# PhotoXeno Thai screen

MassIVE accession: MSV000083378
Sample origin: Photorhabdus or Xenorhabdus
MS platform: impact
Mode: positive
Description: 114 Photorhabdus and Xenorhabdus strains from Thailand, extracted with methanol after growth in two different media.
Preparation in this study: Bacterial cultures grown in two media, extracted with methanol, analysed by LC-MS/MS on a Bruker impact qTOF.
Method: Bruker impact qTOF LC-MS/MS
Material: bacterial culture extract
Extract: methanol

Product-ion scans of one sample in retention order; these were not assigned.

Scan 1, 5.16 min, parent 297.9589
over 30% | 128.106	129.102	195.063	213.074	254.197
5 to 30% | 95.084	156.102	195.150	212.177	271.202	280.196	285.874	286.207	294.211

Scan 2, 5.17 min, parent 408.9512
over 30% | 360.938	361.272
5 to 30% | 105.053	129.101	173.081	354.935	355.268	361.941	386.942	387.944	388.279	396.945	402.949	408.957

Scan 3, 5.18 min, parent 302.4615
over 30% | 128.106	129.101	150.058	299.110
5 to 30% | 104.052	133.031	156.101	195.063	213.074	270.956	285.874	300.114
up to 5% | 271.206	279.866

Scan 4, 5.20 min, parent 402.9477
over 30% | 360.938	361.273	387.944
5 to 30% | 129.102	132.065	351.938	354.936	355.268	377.942	386.942	387.275	388.278	396.944	402.950

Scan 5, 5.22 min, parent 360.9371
over 30% | 354.935	360.938
5 to 30% | 129.101	349.260	355.268
up to 5% | 97.100	279.865	280.199	285.875	326.735	335.248	335.750	349.928	355.935

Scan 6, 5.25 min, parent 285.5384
over 30% | 129.101	248.056
5 to 30% | 132.043	144.043	144.080	150.055	176.071	186.056	202.050	220.061	221.091	230.047	279.865	280.199

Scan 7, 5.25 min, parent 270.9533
over 30% | 129.101
5 to 30% | 97.100	107.084	130.104	135.116	141.102	255.182	260.857	268.178
up to 5% | 95.084	97.063	112.086	186.124	261.192

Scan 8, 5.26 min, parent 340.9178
over 30% | 102.067	124.080	129.102	132.065	133.085	177.112	270.956	271.207	279.865	336.248	340.920
5 to 30% | 97.100	285.875	335.248

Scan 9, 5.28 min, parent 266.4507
over 30% | 129.101
5 to 30% | 97.100	107.084	130.104	135.116	255.182	260.858
up to 5% | 95.084	97.063	112.085	121.100	141.102	186.124	261.191

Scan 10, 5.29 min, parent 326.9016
over 30% | 129.102	132.065	154.050	220.081	326.905
5 to 30% | 97.100	141.100	156.064	184.061	271.207	279.865	283.864	289.872	315.717

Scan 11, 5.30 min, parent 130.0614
over 30% | 103.053	105.043	130.064
5 to 30% | 95.047	95.995	101.038	102.045	104.056	106.063	116.049	128.047
up to 5% | 101.996	106.046	118.068

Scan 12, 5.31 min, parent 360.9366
over 30% | 360.938
5 to 30% | 129.101	349.259	354.935	355.268
up to 5% | 97.100	279.865	280.199	285.875	326.735	335.248	335.750	349.928	355.935

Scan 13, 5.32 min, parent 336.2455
over 30% | 102.066	129.101	132.065	133.085	134.026	270.955	336.248
5 to 30% | 104.052	124.080	155.098	177.112	271.205	279.865	285.875

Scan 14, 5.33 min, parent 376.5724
over 30% | 185.165
5 to 30% | 129.102	186.168	199.181	213.160	227.176	345.195	354.933	360.938	361.272	368.938	373.941
up to 5% | 112.085	191.103

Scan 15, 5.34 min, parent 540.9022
over 30% | 540.903
up to 5% | 129.101	186.124	360.938	390.783	399.296	399.797	427.807	428.307	523.386	531.899	532.394	532.894

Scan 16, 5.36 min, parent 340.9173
over 30% | 129.101	132.064
5 to 30% | 95.084	104.052	128.105	133.085	204.102	270.955	271.093	271.205	285.874	324.660	336.246	340.918

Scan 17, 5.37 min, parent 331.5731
over 30% | 129.102	150.040	270.956
5 to 30% | 132.065	134.026	135.116	201.160	220.083	264.860	271.209	284.198	320.220	327.727	329.135

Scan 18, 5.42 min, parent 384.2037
over 30% | 129.101	360.938	361.272	384.205
5 to 30% | 95.085	132.065	133.084	354.936	355.269	369.270	369.940	378.943	379.275	381.195

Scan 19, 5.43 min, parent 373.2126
over 30% | 129.101	369.942	370.274
5 to 30% | 95.084	97.100	112.086	133.085	144.076	358.930	363.937	364.270	364.935	370.941	371.272

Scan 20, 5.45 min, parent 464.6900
over 30% | 129.102	132.065	144.102	360.939	361.270	370.275	370.942	376.937	377.273	444.287	444.956	457.299	462.234	462.302

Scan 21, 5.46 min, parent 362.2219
over 30% | 129.102	354.935	355.267
5 to 30% | 95.084	97.100	109.100	186.124	279.864	285.876	326.735	335.248	340.241	349.259	357.925

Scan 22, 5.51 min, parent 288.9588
over 30% | 129.102	283.865
5 to 30% | 97.100	107.085	135.116	156.102	259.183	264.858	265.193	278.190	284.199	284.709	284.865	288.961

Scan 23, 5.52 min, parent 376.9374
over 30% | 129.101	132.065	369.940	370.273	372.939	373.272	374.273	374.942	376.940
5 to 30% | 360.253	360.938	363.731	367.982	370.936

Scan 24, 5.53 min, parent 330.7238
over 30% | 129.102	308.714	315.966	316.217	320.719	324.972
5 to 30% | 95.084	132.065	303.963	311.714	320.969	325.222	326.222	330.726

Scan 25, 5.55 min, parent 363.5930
over 30% | 129.101	360.275	360.941
5 to 30% | 95.084	276.206	279.865	335.249	353.930	354.271	354.935	355.269	359.939	361.123	361.274

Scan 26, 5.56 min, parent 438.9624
over 30% | 369.944
5 to 30% | 129.102	132.065	360.275	360.940	370.279	395.945	396.281	405.951	406.285	420.954	426.955	427.807	437.294

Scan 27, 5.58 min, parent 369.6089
over 30% | 129.102	363.940	364.273
5 to 30% | 95.084	109.100	279.865	285.875	335.248	335.750	344.919	357.931	358.266	365.944	366.279

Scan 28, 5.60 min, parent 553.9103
over 30% | 553.911
up to 5% | 129.101	266.085	283.111	369.945	399.296	399.797	427.806	428.308	544.905	545.401	545.902	551.290	552.293

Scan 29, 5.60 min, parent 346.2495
over 30% | 95.084	129.102	132.064	346.251
5 to 30% | 97.099	104.051	127.038	318.221	325.722	333.220	334.723	335.249	338.222	340.244

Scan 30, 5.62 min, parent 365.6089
over 30% | 129.101	335.248	359.940	363.939
5 to 30% | 95.084	109.100	279.865	280.200	285.874	326.735	344.919	353.932	357.931	360.273

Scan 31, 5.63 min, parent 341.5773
over 30% | 120.080	129.102	132.065	166.086
5 to 30% | 95.084	97.100	104.052	139.038	146.062	279.866	285.873	292.118	335.248	339.230

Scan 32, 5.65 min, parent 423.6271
over 30% | 133.085	177.112	184.061	365.944	369.945	391.949	392.282	394.289	395.948	401.952	402.286	405.952	406.285	411.956

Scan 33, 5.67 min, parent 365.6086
over 30% | 129.101	285.875	335.248	359.940	360.273	363.939
5 to 30% | 95.084	97.100	109.100	279.865	326.735	353.932	354.265	357.931

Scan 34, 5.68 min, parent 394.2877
over 30% | 369.944	394.288
5 to 30% | 129.101	294.212	363.939	364.272	365.944	366.279	370.278	388.284
up to 5% | 357.930	359.940	360.939	388.952

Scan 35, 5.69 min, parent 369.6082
over 30% | 129.101	359.940	363.939	365.944	366.279
5 to 30% | 95.084	279.864	285.875	286.208	335.248	357.932	358.265	360.274	364.272

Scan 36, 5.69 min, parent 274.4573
over 30% | 129.101
5 to 30% | 95.084	97.100	107.084	109.100	130.104	132.065	186.123	255.182	260.857	268.178
up to 5% | 101.106	112.086	141.102

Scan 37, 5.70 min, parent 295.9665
over 30% | 129.101	294.212
5 to 30% | 95.084	97.099	130.104	135.116	272.956	273.207	277.709	277.960	279.866	288.871	291.715	295.966

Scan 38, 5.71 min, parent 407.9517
over 30% | 369.942	403.943	407.953
5 to 30% | 129.102	370.276	381.945	391.948	392.281	397.944	401.950	402.282	404.281	404.946	405.282

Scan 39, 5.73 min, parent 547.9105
over 30% | 547.911
5 to 30% | 129.102
up to 5% | 128.106	132.102	133.087	188.092	399.296	399.797	427.808	532.906	533.409	538.905	539.403	539.901

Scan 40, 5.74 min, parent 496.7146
over 30% | 176.074	365.945	494.206	495.209
5 to 30% | 128.107	129.101	132.065	132.100	133.085	236.096	366.279	369.943	493.283	496.717

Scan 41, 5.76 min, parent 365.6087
over 30% | 129.101	359.940	360.273
5 to 30% | 95.084	97.100	279.865	280.198	285.875	286.209	335.248	335.751	353.932	354.265	363.937

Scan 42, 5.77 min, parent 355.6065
over 30% | 129.102	285.875	349.931	350.266
5 to 30% | 95.084	97.099	132.065	186.125	211.206	279.865	326.735	335.249	348.928	349.262

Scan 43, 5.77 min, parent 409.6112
over 30% | 397.938	403.943	404.278
5 to 30% | 129.101	328.211	364.938	369.942	370.276	391.932	398.272	399.254	402.278	407.291	407.951

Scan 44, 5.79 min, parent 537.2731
over 30% | 107.048	146.026	148.075	252.069	269.095	382.180	537.276
5 to 30% | 128.106	129.102	131.117	156.102	253.072	269.186	276.138

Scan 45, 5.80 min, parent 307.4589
over 30% | 129.102
5 to 30% | 95.084	97.100	107.084	135.115	141.102	196.095	283.866	284.199	289.873	302.900	302.958	303.209	303.234

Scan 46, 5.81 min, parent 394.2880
over 30% | 129.101	360.939	369.944	388.274
5 to 30% | 318.880	354.935	355.268	361.273	363.939	364.272	370.274	382.271	382.952	388.943

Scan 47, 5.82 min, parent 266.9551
over 30% | 129.101	251.046
5 to 30% | 95.085	107.085	109.100	128.105	142.158	179.061	188.165	252.051	255.182	260.856	261.193	266.955

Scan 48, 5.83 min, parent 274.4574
over 30% | 129.101
5 to 30% | 95.084	107.085	112.083	121.100	132.066	141.103	169.097	255.182	260.856	268.180
up to 5% | 101.106	130.106	261.190

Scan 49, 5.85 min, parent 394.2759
over 30% | 394.278
5 to 30% | 129.102	360.938	388.274
up to 5% | 312.876	318.879	319.214	354.935	355.268	361.272	369.944	382.270	385.257	388.942

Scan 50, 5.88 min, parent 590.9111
over 30% | 309.178	590.913
5 to 30% | 128.106	129.101	132.102	156.101	287.196	364.266	540.905	541.404
up to 5% | 132.065	279.170	310.182	545.895

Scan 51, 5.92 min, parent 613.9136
over 30% | 364.267	545.897	613.914
5 to 30% | 129.101	133.086	269.187	279.169	358.262	364.936	370.273	540.903	541.402	546.396	590.422

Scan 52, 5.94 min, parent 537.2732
over 30% | 107.048	146.026	148.075	252.069	269.095	382.180	537.274
5 to 30% | 128.106	131.117	156.102	253.072	261.160	269.186	276.138

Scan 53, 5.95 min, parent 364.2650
over 30% | 364.267
5 to 30% | 129.101	288.868	289.203	340.241	358.263	358.931
up to 5% | 97.100	264.186	340.741	354.929	359.264	360.935	361.270

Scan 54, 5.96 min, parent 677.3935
over 30% | 133.085	177.112
5 to 30% | 111.043	131.069	134.089	221.138	239.149	243.123	269.186	283.176	287.149	327.201	331.174	375.202

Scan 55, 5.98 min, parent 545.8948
over 30% | 266.084	283.111	545.898
5 to 30% | 129.100	133.085	144.077	148.075	150.090	160.043	166.091	177.112	269.186	396.195	407.811

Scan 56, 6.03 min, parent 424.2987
over 30% | 396.286	406.289	412.293
5 to 30% | 370.282	390.282	396.954	400.285	400.952	406.957	407.292	412.962	418.297	418.964	424.299

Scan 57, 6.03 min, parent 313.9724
over 30% | 129.102	304.969	305.219	313.975
5 to 30% | 95.084	97.100	127.038	144.080	292.963	297.717	300.716	305.869	309.722	311.878

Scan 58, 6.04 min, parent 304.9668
over 30% | 129.101
5 to 30% | 95.084	97.100	101.022	109.100	130.104	135.116	186.124	263.081	279.865	285.875	288.869	291.075	294.212

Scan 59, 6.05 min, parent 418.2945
over 30% | 394.942	400.945	401.280	412.282
5 to 30% | 129.101	370.281	395.274	396.953	397.288	400.277	402.956	406.283	412.950	414.284

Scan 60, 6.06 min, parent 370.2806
over 30% | 370.282
5 to 30% | 129.102	364.278	364.945
up to 5% | 97.100	279.865	280.199	285.875	326.735	335.248	335.750	350.263	358.937	365.278
